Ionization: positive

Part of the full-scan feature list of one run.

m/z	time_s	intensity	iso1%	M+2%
113.966	171	4.5e1	-	-
192.140	172	2.5e2	-	-
186.965	175	8.2e1	-	-
111.018	176	2.6e1	-	-
125.965	179	3.5e1	-	-
157.973	180	2.6e1	-	-
142.989	187	2.7e1	-	-
395.010	188	1.0e2	-	-
392.145	188	3.6e1	-	-
114.970	188	2.7e1	-	-
477.976	189	6.1e2	21	-
139.987	193	5.1e1	-	-
191.033	195	5.7e1	-	-
100.011	198	4.5e1	-	-
182.963	198	2.9e1	-	-
128.952	198	2.8e1	-	-
234.096	203	3.1e2	-	-
550.034	204	6.5e2	25	-
548.029	204	1.3e2	-	-
504.984	205	5.3e2	25	-
207.057	205	4.9e2	12	-
369.109	205	3.2e2	-	-
252.108	205	2.9e2	-	-
130.064	206	4.8e2	12	-
507.981	206	7.4e1	-	-
142.990	210	2.7e1	-	-
140.992	212	7.2e1	-	-
101.507	212	3.9e1	-	-
757.215	213	1.7e2	-	-
193.048	213	9.9e1	-	-
125.963	214	3.1e1	-	-
137.965	217	4.7e1	-	-
139.987	219	5.0e1	-	-
133.975	219	4.4e1	-	-
297.083	220	2.6e1	-	-
128.951	222	3.0e1	-	-
741.222	224	3.8e3	39	12
595.162	224	6.6e2	-	-
433.110	224	5.9e2	23	-
133.974	224	4.5e1	-	-
